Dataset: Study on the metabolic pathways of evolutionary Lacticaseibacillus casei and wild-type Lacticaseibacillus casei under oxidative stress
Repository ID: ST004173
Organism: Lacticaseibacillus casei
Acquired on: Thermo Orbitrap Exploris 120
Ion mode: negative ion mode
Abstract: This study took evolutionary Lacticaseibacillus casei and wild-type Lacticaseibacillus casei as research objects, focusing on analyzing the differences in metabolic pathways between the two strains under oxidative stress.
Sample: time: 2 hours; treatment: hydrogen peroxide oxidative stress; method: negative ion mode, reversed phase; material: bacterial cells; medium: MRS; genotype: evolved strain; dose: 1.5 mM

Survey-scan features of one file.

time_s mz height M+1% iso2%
30 203.005 8.5e5 15 21
30 275.906 7.3e5 11 17
30 306.907 4.6e5 - -
30 100.004 4.4e5 - -
30 148.950 2.2e6 15 42
31 164.927 7.2e5 - -
31 376.910 6.7e5 - -
31 130.984 2.5e6 15 13
31 500.920 2.3e6 51 68
31 91.004 1.3e6 - -
31 392.888 1.2e6 35 54
31 602.883 7.4e5 - -
31 646.855 6.0e5 58 62
31 378.908 5.8e5 36 21
31 218.982 5.6e5 - -
31 473.926 5.6e5 - -
31 506.868 5.3e5 41 54
31 408.865 5.1e5 - -
31 630.878 4.8e5 - -
31 632.877 4.4e5 56 -
31 417.892 2.9e6 - -
31 146.961 2.1e6 - -
31 278.908 2.0e6 - -
31 548.852 1.8e6 36 25
31 434.870 1.6e6 - -
31 547.851 1.5e6 - -
31 244.964 1.2e6 28 -
31 276.953 1.1e6 - -
31 563.828 9.5e5 50 20
31 618.860 9.5e5 53 58
31 472.925 9.2e5 - -
31 178.949 7.8e5 - -
31 531.873 7.5e5 - -
31 292.930 7.2e5 14 17
31 72.993 7.1e5 - -
31 435.867 6.7e5 - -
31 406.910 6.5e5 - -
31 662.833 5.9e5 43 41
31 604.882 5.8e5 58 31
31 488.902 5.3e5 48 46
31 760.836 5.2e5 59 68
31 504.880 5.1e5 - -
31 474.923 5.0e5 - -
31 423.841 4.8e5 - -
31 603.884 4.8e5 - -
31 316.985 4.7e5 - -
31 776.813 4.5e5 65 59
31 634.837 4.4e5 62 43
31 520.893 4.3e5 32 -
31 433.870 3.1e6 - -
31 293.883 1.9e6 26 48
31 305.909 1.6e6 - -
31 114.989 1.5e6 13 17
31 312.903 8.6e5 15 53
31 449.847 6.6e5 - -
31 115.040 5.2e5 - -
32 319.890 3.4e6 - -
32 632.975 9.4e5 - -
32 616.997 9.0e5 - -
32 334.865 6.9e5 - -
32 316.100 6.2e5 - -
32 101.952 6.0e5 - -
32 618.995 5.5e5 - -
32 389.037 3.3e6 23 13
32 503.017 2.9e6 36 -
32 145.942 2.6e6 - -
32 487.040 1.6e6 - -
32 518.994 1.3e6 - -
32 405.014 1.3e6 - -
32 404.012 1.3e6 - -
32 488.041 8.6e5 - -
32 489.038 7.4e5 37 -
32 533.970 7.2e5 - -
32 179.903 6.7e5 - -
32 291.051 6.0e5 - -
32 359.043 4.7e5 - -
32 419.991 4.2e5 - -
32 275.056 3.4e6 - -
32 290.032 2.2e6 - -
32 202.120 2.0e6 9 -
32 356.924 1.8e6 - -
32 375.126 1.5e6 - -
32 340.946 1.4e6 - -
32 230.126 1.2e6 - -
32 178.978 1.1e6 - -
32 206.973 1.0e6 - -
32 216.135 1.0e6 - -
32 245.063 9.5e5 - -
32 274.141 8.4e5 - -
32 470.905 8.1e5 - -
32 222.037 8.0e5 - -
32 359.179 7.2e5 - -
32 275.073 6.7e5 - -
32 232.130 6.5e5 - -
32 333.142 6.5e5 - -
32 299.023 5.8e5 - -
32 284.020 5.6e5 - -
32 260.125 4.5e5 - -
32 473.002 4.3e5 - -
33 287.085 2.2e6 - -
33 211.084 1.8e6 - -
33 303.063 1.3e6 - -
33 293.136 1.3e6 - -
33 343.043 1.2e6 - -
33 225.099 1.2e6 - -
33 161.093 1.2e6 - -
33 246.146 8.8e5 - -
33 239.115 8.0e5 - -
33 323.146 6.3e5 - -
33 371.900 5.0e5 - -
33 336.030 4.8e5 - -
33 378.188 4.4e5 - -
33 217.119 4.3e5 - -
33 310.931 2.3e6 - -
33 355.072 2.0e6 - -
33 463.042 1.8e6 - -
33 395.054 1.8e6 - -
33 479.018 1.4e6 - -
33 423.060 1.3e6 - -
33 257.919 1.3e6 - -
33 411.031 1.2e6 - -
33 371.050 1.0e6 - -
33 325.907 1.0e6 - -
33 547.005 9.3e5 - -
33 491.048 8.9e5 - -
33 273.111 8.9e5 - -
33 531.029 8.4e5 - -
33 264.147 8.3e5 - -
33 270.107 7.9e5 - -
33 507.023 7.7e5 - -
33 439.036 7.3e5 - -
33 361.123 6.0e5 - -
33 122.025 5.0e5 - -
33 293.087 4.2e5 - -
33 378.916 2.8e6 - -
33 229.081 1.8e6 - -
33 446.904 1.6e6 - -
33 430.929 1.3e6 - -
33 393.894 1.1e6 - -
33 514.891 1.1e6 - -
33 102.957 9.2e5 - -
33 369.198 8.4e5 - -
33 498.916 7.5e5 - -
33 462.879 7.1e5 - -
33 157.012 6.8e5 - -
33 297.068 6.5e5 - -
33 350.156 4.5e5 - -
33 630.967 4.3e5 - -
33 443.126 1.7e6 - -
33 281.073 1.7e6 - -
33 394.891 9.6e5 - -
33 511.114 9.0e5 - -
33 582.879 8.1e5 - -
33 530.867 7.4e5 - -
33 579.101 6.4e5 - -
33 505.173 6.1e5 - -
33 666.841 5.6e5 - -
33 598.854 5.6e5 - -
33 365.055 5.2e5 - -
33 650.866 5.2e5 - -
33 613.141 4.9e5 - -
33 284.123 4.9e5 - -
33 238.932 4.7e5 - -
34 513.042 3.4e6 - -
34 349.060 2.5e6 - -
34 636.984 2.4e6 17 14
34 581.030 2.4e6 17 -
34 417.048 2.2e6 - -
34 568.997 2.1e6 19 -
34 433.022 1.6e6 - -
34 358.025 1.4e6 - -
34 493.999 7.1e5 - -
34 717.004 6.9e5 - -
34 437.186 6.9e5 - -
34 145.098 6.7e5 - -
34 244.032 6.4e5 - -
34 312.019 6.3e5 - -
34 697.103 6.1e5 - -
34 279.071 4.9e5 - -
34 629.115 4.6e5 - -
34 589.135 4.6e5 - -
34 908.934 4.5e5 - -
34 588.898 3.2e6 - -
34 501.010 2.4e6 15 -
34 732.978 2.2e6 - -
34 704.972 1.8e6 - -
34 652.958 1.7e6 - -
34 720.945 1.6e6 - -
34 649.017 1.5e6 - -
34 584.970 1.4e6 - -
34 365.034 1.3e6 - -
34 788.933 1.2e6 - -
34 772.960 1.2e6 - -
34 800.966 1.1e6 - -
34 516.983 1.1e6 - -
34 804.905 1.1e6 - -
34 808.834 1.1e6 - -
34 426.012 8.9e5 - -
34 856.920 8.9e5 - -
34 527.088 8.2e5 - -
